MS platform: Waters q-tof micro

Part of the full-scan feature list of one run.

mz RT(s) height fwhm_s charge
1051.959 573 5.0e3 3 1
1177.085 574 2.3e3 6 1
935.797 575 2.4e3 3 -
961.818 575 2.3e3 3 1
1077.954 575 1.6e3 1 -
966.890 575 1.6e3 1 -
940.883 575 6.3e3 2 1
1113.052 575 2.9e3 3 1
893.811 575 2.3e3 3 -
909.776 575 1.9e3 3 1
914.869 575 9.6e3 3 1
888.852 575 9.3e3 2 1
862.835 575 4.2e3 2 1
1020.989 575 4.2e3 2 1
919.825 575 1.9e3 3 -
909.787 575 1.9e3 2 1
945.840 575 1.6e3 2 1
966.899 576 3.2e3 3 1
1025.944 576 1.6e3 2 -
883.765 576 1.6e3 2 1
1091.989 576 1.4e3 3 1
1087.039 576 4.8e3 3 1
1107.971 576 1.4e3 2 -
836.821 576 3.5e3 1 1
1061.018 577 1.9e3 4 1
430.914 577 1.7e3 7 -
1031.006 577 1.4e3 3 1
1159.039 578 1.3e3 3 1
1151.041 578 1.6e3 1 -
1153.082 579 3.1e3 6 1
1158.041 579 1.5e3 4 -
1132.024 579 4.6e3 3 1
1147.996 579 4.2e3 3 1
1155.084 579 1.8e3 3 -
1168.097 579 1.7e3 2 1
430.916 580 1.5e3 3 -
1106.007 581 8.6e3 3 1
1121.984 581 7.5e3 3 1
1142.078 581 2.1e3 4 1
722.521 581 1.6e3 2 -
195.127 581 1.6e3 4 -
1079.994 582 4.7e3 2 1
1095.970 582 4.6e3 2 1
326.379 583 1.6e3 2 -
1102.050 583 1.9e3 1 -
301.141 584 1.9e3 15 -
430.917 584 1.8e3 2 -
1049.020 584 1.7e3 2 1
722.503 584 1.5e3 3 -
916.887 585 2.7e3 3 1
911.800 585 2.2e3 3 -
1115.073 585 1.8e3 2 1
895.820 585 1.5e3 2 1
1089.044 585 1.4e3 2 -
942.900 585 1.9e3 3 -
890.871 585 5.5e3 3 1
1059.038 585 2.4e3 2 1
722.514 585 2.3e3 6 -
181.035 586 1.6e3 21 -
885.784 587 3.1e3 2 1
1033.025 587 2.9e3 2 1
864.854 587 8.1e3 2 1
1156.104 587 3.5e3 3 -
1037.999 587 1.8e3 1 -
326.377 587 1.5e3 6 -
1037.982 587 1.8e3 2 -
1181.119 587 1.4e3 3 1
1155.101 587 5.3e3 3 -
1157.104 587 1.7e3 3 1
1160.057 588 2.1e3 3 1
1161.058 588 1.8e3 3 1
1176.028 588 1.6e3 3 1
1135.046 588 2.7e3 2 -
1131.121 588 1.6e3 2 -
326.381 588 1.4e3 4 -
1129.083 588 7.6e3 3 1
1150.013 588 3.1e3 2 1
1134.039 589 3.2e3 3 -
1136.050 589 1.3e3 1 1
1125.009 589 2.0e3 3 -
1103.071 589 5.8e3 3 1
301.140 589 1.8e3 2 1
1108.024 590 2.6e3 2 1
1123.999 590 1.8e3 3 -
1087.071 593 1.5e3 3 1
239.149 593 1.3e3 6 -
722.508 594 2.2e3 6 -
326.381 594 1.3e3 3 -
918.899 594 2.0e3 3 1
1066.008 594 1.5e3 3 -
1066.023 595 1.9e3 2 1
1061.059 595 2.8e3 2 -
326.376 595 1.6e3 5 -
1062.090 595 1.4e3 1 -
1184.146 595 1.6e3 3 -
913.817 595 2.9e3 2 1
1062.050 595 1.8e3 2 1
892.884 596 6.3e3 2 1
897.843 596 1.7e3 2 1
1157.116 596 3.0e3 2 1
1158.136 596 1.6e3 2 -
239.151 597 1.6e3 2 -
